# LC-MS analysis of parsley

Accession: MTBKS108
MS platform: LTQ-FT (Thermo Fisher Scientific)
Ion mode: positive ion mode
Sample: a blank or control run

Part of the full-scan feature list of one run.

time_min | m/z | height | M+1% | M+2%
100.31 | 481.7769 | 1.9e3 | - | -
100.31 | 750.9830 | 1.8e3 | - | -
100.31 | 454.2484 | 1.6e3 | - | -
100.31 | 356.4674 | 1.5e3 | - | -
100.31 | 542.3205 | 1.4e3 | - | -
100.31 | 451.0688 | 1.3e3 | - | -
100.31 | 490.5372 | 1.3e3 | - | -
100.31 | 480.2828 | 1.2e3 | - | -
100.31 | 228.1965 | 1.2e3 | - | -
100.31 | 445.2248 | 1.2e3 | - | -
100.31 | 644.6120 | 1.0e3 | - | -
100.31 | 527.0704 | 9.9e2 | - | -
100.36 | 789.2970 | 3.1e3 | - | -
100.36 | 396.2607 | 2.0e3 | - | -
100.36 | 454.2854 | 1.9e3 | - | -
100.36 | 739.5799 | 1.6e3 | - | -
100.36 | 641.5555 | 1.6e3 | - | -
100.36 | 376.2892 | 1.4e3 | - | -
100.36 | 422.2404 | 1.4e3 | - | -
100.36 | 420.3519 | 1.2e3 | - | -
100.36 | 1059.8110 | 1.1e3 | - | -
100.36 | 562.3645 | 1.0e3 | - | -
100.40 | 552.4901 | 2.9e3 | - | -
100.40 | 424.2561 | 2.4e3 | - | -
100.40 | 472.2592 | 2.4e3 | - | -
100.40 | 526.1835 | 2.2e3 | - | -
100.40 | 346.2860 | 1.9e3 | - | -
100.40 | 609.5302 | 1.7e3 | - | -
100.40 | 364.2709 | 1.6e3 | - | -
100.40 | 506.5685 | 1.6e3 | - | -
100.40 | 382.9284 | 1.5e3 | - | -
100.40 | 500.2727 | 1.4e3 | - | -
100.40 | 436.2559 | 1.4e3 | - | -
100.40 | 534.6003 | 1.3e3 | - | -
100.40 | 760.5833 | 1.3e3 | - | -
100.40 | 526.2881 | 1.0e3 | - | -
100.40 | 1037.8895 | 9.8e2 | - | -
100.44 | 380.3385 | 2.9e3 | - | -
100.44 | 839.1594 | 2.8e3 | - | -
100.44 | 471.2478 | 2.5e3 | - | -
100.44 | 483.7201 | 2.4e3 | - | -
100.44 | 841.1211 | 2.0e3 | - | -
100.44 | 392.2294 | 1.7e3 | - | -
100.44 | 466.2669 | 1.6e3 | - | -
100.44 | 422.2588 | 1.6e3 | - | -
100.44 | 422.2960 | 1.6e3 | - | -
100.44 | 517.3438 | 1.5e3 | - | -
100.44 | 773.5666 | 1.4e3 | - | -
100.44 | 616.4807 | 1.4e3 | - | -
100.44 | 406.2452 | 1.4e3 | - | -
100.44 | 468.2824 | 1.3e3 | - | -
100.44 | 450.2717 | 1.3e3 | - | -
100.44 | 1026.8578 | 1.1e3 | - | -
100.44 | 328.2803 | 1.1e3 | - | -
100.48 | 1125.8616 | 3.2e3 | - | -
100.48 | 410.2402 | 2.8e3 | - | -
100.48 | 408.3700 | 2.3e3 | - | -
100.48 | 483.0705 | 2.3e3 | - | -
100.48 | 502.3028 | 2.0e3 | - | -
100.48 | 966.8331 | 1.9e3 | - | -
100.48 | 745.5374 | 1.6e3 | - | -
100.48 | 1113.6516 | 1.4e3 | - | -
100.48 | 650.6310 | 1.3e3 | - | -
100.48 | 777.2364 | 1.2e3 | - | -
100.52 | 846.0655 | 2.9e3 | - | -
100.52 | 482.0997 | 2.3e3 | - | -
100.52 | 442.0051 | 2.2e3 | - | -
100.52 | 960.9531 | 1.7e3 | - | -
100.52 | 1014.8706 | 1.3e3 | - | -
100.52 | 968.8105 | 1.2e3 | - | -
100.52 | 686.5342 | 9.9e2 | - | -
100.56 | 613.6887 | 2.9e3 | - | -
100.56 | 312.3636 | 2.8e3 | - | -
100.56 | 319.2853 | 2.6e3 | - | -
100.56 | 364.3436 | 2.4e3 | - | -
100.56 | 562.5949 | 2.0e3 | - | -
100.56 | 984.8583 | 1.8e3 | - | -
100.56 | 520.0854 | 1.6e3 | - | -
100.56 | 502.2461 | 1.6e3 | - | -
100.56 | 454.2669 | 1.4e3 | - | -
100.56 | 475.2997 | 1.4e3 | - | -
100.56 | 506.2989 | 1.3e3 | - | -
100.56 | 629.1979 | 1.3e3 | - | -
100.56 | 569.2688 | 1.3e3 | - | -
100.56 | 341.2674 | 1.2e3 | - | -
100.56 | 637.5435 | 1.2e3 | - | -
100.56 | 558.3145 | 1.2e3 | - | -
100.56 | 544.4235 | 1.1e3 | - | -
100.56 | 688.5043 | 1.0e3 | - | -
100.60 | 350.3278 | 2.6e3 | - | -
100.60 | 628.5038 | 1.4e3 | - | -
100.60 | 1346.0920 | 1.4e3 | - | -
100.60 | 408.2243 | 1.4e3 | - | -
100.60 | 431.2460 | 1.1e3 | - | -
100.60 | 346.2597 | 1.1e3 | - | -
100.64 | 381.0427 | 2.9e3 | - | -
100.64 | 253.0866 | 2.4e3 | - | -
100.64 | 1353.9799 | 2.3e3 | - | -
100.64 | 1348.9033 | 2.3e3 | - | -
100.64 | 565.8847 | 1.9e3 | - | -
100.64 | 1038.8648 | 1.7e3 | - | -
100.64 | 428.2511 | 1.4e3 | - | -
100.64 | 359.2624 | 1.3e3 | - | -
100.64 | 471.3707 | 1.3e3 | - | -
100.64 | 749.4189 | 1.2e3 | - | -
100.64 | 289.2747 | 1.1e3 | - | -
100.68 | 1104.9840 | 3.1e3 | - | -
100.68 | 409.2711 | 3.0e3 | - | -
100.68 | 654.5438 | 2.3e3 | - | -
100.68 | 438.3233 | 2.3e3 | - | -
100.68 | 480.4901 | 2.1e3 | - | -
100.68 | 559.4488 | 2.1e3 | - | -
100.68 | 427.2935 | 1.7e3 | - | -
100.68 | 818.6266 | 1.6e3 | - | -
100.68 | 342.3013 | 1.5e3 | - | -
100.68 | 406.2818 | 1.1e3 | - | -
100.72 | 452.3389 | 1.7e3 | - | -
100.72 | 776.2386 | 1.6e3 | - | -
100.76 | 471.2483 | 2.7e3 | - | -
100.76 | 658.5745 | 2.2e3 | - | -
100.76 | 494.5686 | 1.9e3 | - | -
100.76 | 684.0790 | 1.9e3 | - | -
100.76 | 381.1133 | 1.9e3 | - | -
100.76 | 394.6523 | 1.8e3 | - | -
100.76 | 424.3073 | 1.8e3 | - | -
100.76 | 494.2985 | 1.7e3 | - | -
100.76 | 560.5793 | 1.6e3 | - | -
100.76 | 520.2107 | 1.5e3 | - | -
100.76 | 1347.0798 | 1.1e3 | - | -
100.80 | 674.4798 | 2.4e3 | - | -
100.80 | 378.2501 | 2.3e3 | - | -
100.80 | 584.4762 | 1.8e3 | - | -
100.80 | 376.3196 | 1.7e3 | - | -
100.80 | 522.6000 | 1.6e3 | - | -
100.80 | 1025.8517 | 1.6e3 | - | -
100.80 | 480.8114 | 1.5e3 | - | -
100.80 | 1051.8256 | 1.5e3 | - | -
100.80 | 438.2719 | 1.5e3 | - | -
100.80 | 568.3357 | 1.5e3 | - | -
100.80 | 611.6026 | 1.4e3 | - | -
100.80 | 350.3070 | 1.4e3 | - | -
100.80 | 517.5918 | 1.3e3 | - | -
100.80 | 420.3521 | 1.2e3 | - | -
100.80 | 1351.4361 | 1.2e3 | - | -
100.80 | 519.3347 | 1.1e3 | - | -
100.80 | 842.1048 | 1.0e3 | - | -
100.84 | 553.4341 | 2.4e3 | - | -
100.84 | 653.5607 | 2.3e3 | - | -
100.84 | 659.5169 | 1.6e3 | - | -
100.84 | 645.5767 | 1.4e3 | - | -
100.84 | 550.6313 | 1.3e3 | - | -
100.84 | 687.1873 | 1.3e3 | - | -
100.84 | 380.2292 | 1.3e3 | - | -
100.84 | 295.2272 | 1.0e3 | - | -
100.88 | 429.3428 | 2.5e3 | - | -
100.88 | 1013.8707 | 1.7e3 | - | -
100.88 | 983.8598 | 1.6e3 | - | -
100.88 | 336.3219 | 1.5e3 | - | -
100.88 | 492.2832 | 1.3e3 | - | -
100.88 | 784.5393 | 1.1e3 | - | -
100.92 | 662.5634 | 1.9e3 | - | -
100.92 | 774.6007 | 1.8e3 | - | -
100.92 | 354.3379 | 1.8e3 | - | -
100.92 | 667.6300 | 1.7e3 | - | -
100.96 | 370.3331 | 3.1e3 | - | -
100.96 | 672.5303 | 3.0e3 | - | -
100.96 | 392.3151 | 3.0e3 | - | -
100.96 | 592.3756 | 2.9e3 | - | -
100.96 | 615.7890 | 2.5e3 | - | -
100.96 | 450.5038 | 2.3e3 | - | -
100.96 | 1129.3956 | 2.1e3 | - | -
100.96 | 840.1391 | 2.0e3 | - | -
100.96 | 1036.8892 | 2.0e3 | - | -
100.96 | 531.3896 | 2.0e3 | - | -
100.96 | 689.5817 | 1.8e3 | - | -
100.96 | 667.6292 | 1.8e3 | - | -
100.96 | 562.5097 | 1.7e3 | - | -
100.96 | 655.5037 | 1.7e3 | - | -
100.96 | 519.9600 | 1.6e3 | - | -
100.96 | 526.2887 | 1.6e3 | - | -
100.96 | 1269.1784 | 1.5e3 | - | -
100.96 | 725.1449 | 1.4e3 | - | -
100.96 | 522.3303 | 1.3e3 | - | -
100.96 | 613.2959 | 1.3e3 | - | -
100.96 | 327.6893 | 1.3e3 | - | -
100.96 | 667.1532 | 1.2e3 | - | -
100.96 | 482.2989 | 1.2e3 | - | -
100.96 | 733.2484 | 1.1e3 | - | -
100.96 | 220.1618 | 9.8e2 | - | -
100.96 | 1039.8711 | 9.8e2 | - | -
101.00 | 518.0886 | 2.5e3 | - | -
101.00 | 520.7126 | 2.3e3 | - | -
101.00 | 415.3913 | 2.2e3 | - | -
101.00 | 955.8705 | 2.2e3 | - | -
101.00 | 516.2306 | 2.0e3 | - | -
101.00 | 464.2878 | 1.6e3 | - | -
101.00 | 957.1192 | 1.5e3 | - | -
101.00 | 669.5353 | 1.4e3 | - | -
101.00 | 695.4012 | 1.4e3 | - | -
101.00 | 540.4838 | 1.4e3 | - | -
